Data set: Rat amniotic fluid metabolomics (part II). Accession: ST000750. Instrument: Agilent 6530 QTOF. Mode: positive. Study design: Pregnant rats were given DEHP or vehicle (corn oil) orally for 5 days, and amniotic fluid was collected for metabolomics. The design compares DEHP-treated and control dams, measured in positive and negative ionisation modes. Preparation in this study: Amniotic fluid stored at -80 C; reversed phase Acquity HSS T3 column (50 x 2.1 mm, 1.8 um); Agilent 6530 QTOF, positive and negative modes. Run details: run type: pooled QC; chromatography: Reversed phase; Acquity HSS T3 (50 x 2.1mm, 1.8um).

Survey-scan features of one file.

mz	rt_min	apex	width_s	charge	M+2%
433.265	23.25	2.0e4	5	1	-
383.400	23.26	1.5e4	6	1	-
367.261	23.29	1.4e4	3	1	-
175.623	23.33	4.7e4	3	2	-
180.118	23.36	1.2e4	3	2	-
441.300	23.41	2.1e4	9	1	-
168.117	23.43	2.7e4	3	2	-
188.632	23.43	2.3e4	3	2	-
140.995	23.47	2.8e4	105	-	-
186.981	23.51	3.4e4	139	-	-
142.991	23.51	1.2e4	140	-	-
184.986	23.52	9.1e4	105	-	-
145.955	23.52	3.6e4	105	-	-
485.361	23.53	1.8e4	4	1	9
99.970	23.56	3.3e4	105	-	-
362.341	23.57	9.2e4	3	1	4
340.358	23.57	5.1e4	3	1	3
357.249	23.61	1.4e4	3	2	-
143.959	23.61	8.9e4	105	-	-
174.957	23.61	1.2e4	80	-	-
388.357	23.64	1.8e5	3	1	4
366.374	23.64	5.2e4	3	1	4
202.664	23.64	1.3e4	3	2	-
370.257	23.71	3.4e4	4	2	-
701.558	23.71	2.2e4	4	1	-
723.541	23.71	1.6e4	4	1	22
469.366	23.82	1.8e5	3	1	6
429.373	23.82	1.8e4	3	1	8
189.638	23.83	2.0e4	4	2	-
553.391	23.86	1.4e4	3	1	11
722.555	23.87	5.0e4	4	1	12
918.725	23.91	1.8e4	19	1	12
881.757	23.91	1.7e4	39	-	-
101.965	23.91	1.3e4	106	-	-
917.721	23.94	3.0e4	19	-	-
851.711	23.96	2.8e4	25	1	21
891.706	23.97	1.6e4	11	-	-
371.265	24.02	1.9e5	5	2	-
725.558	24.03	3.0e5	4	1	10
703.576	24.03	1.9e5	4	1	10
722.546	24.03	3.4e4	4	2	-
400.765	24.03	1.9e4	4	2	-
787.528	24.03	1.8e4	4	1	22
413.242	24.03	1.6e4	4	2	-
380.252	24.04	1.4e4	5	2	-
852.550	24.05	2.1e4	4	1	18
917.720	24.08	1.3e4	12	-	-
828.551	24.10	1.8e4	4	1	-
728.522	24.11	7.9e4	4	1	-
372.747	24.11	4.7e4	4	2	-
706.539	24.11	4.7e4	4	1	12
851.710	24.16	3.2e4	11	1	21
881.757	24.16	1.7e4	10	1	27
384.274	24.17	1.2e4	5	2	-
867.704	24.18	1.7e4	16	1	22
891.706	24.19	1.3e4	17	-	-
909.716	24.20	2.3e4	13	1	23
732.556	24.22	6.7e4	6	1	11
385.755	24.22	5.9e4	6	2	-
754.538	24.23	1.3e5	6	1	11
372.273	24.24	3.3e4	4	2	-
705.592	24.24	3.3e4	4	1	12
727.574	24.25	4.8e4	4	1	-
828.553	24.27	7.8e4	4	1	16
422.762	24.27	2.7e4	4	2	-
807.571	24.27	1.9e4	6	1	12
804.554	24.34	2.9e5	5	1	14
410.763	24.34	1.1e5	5	2	-
805.050	24.34	1.9e4	3	-	-
801.542	24.34	1.8e4	3	2	-
872.540	24.34	1.3e4	5	1	-
782.571	24.35	2.0e5	5	1	13
478.331	24.35	1.7e4	8	1	6
780.554	24.40	2.1e5	5	1	-
758.572	24.40	1.3e5	4	1	12
398.763	24.40	8.4e4	5	2	-
830.567	24.46	6.4e4	5	1	17
423.770	24.46	2.7e4	5	2	-
808.585	24.47	3.8e4	6	1	17
430.380	24.51	3.3e4	4	-	-
452.364	24.51	2.8e4	4	1	6
429.374	24.51	2.6e4	4	-	-
867.704	24.51	2.4e4	14	1	22
431.386	24.51	1.8e4	4	1	-
748.528	24.52	2.2e4	4	1	16
393.741	24.52	1.6e4	4	2	-
753.590	24.59	1.4e5	4	1	11
731.607	24.59	5.5e4	4	1	12
909.716	24.59	4.7e4	13	-	-
806.567	24.60	8.5e4	5	1	-
784.585	24.60	4.2e4	5	1	18
808.583	24.60	3.8e4	5	-	-
385.281	24.60	3.7e4	4	2	-
851.710	24.60	3.5e4	11	1	21
411.770	24.60	2.4e4	4	2	-
740.558	24.60	1.8e4	4	1	-
423.771	24.60	1.4e4	4	2	-
369.353	24.61	8.7e4	4	1	4
830.569	24.61	4.2e4	5	1	-
724.529	24.61	4.0e4	3	1	15
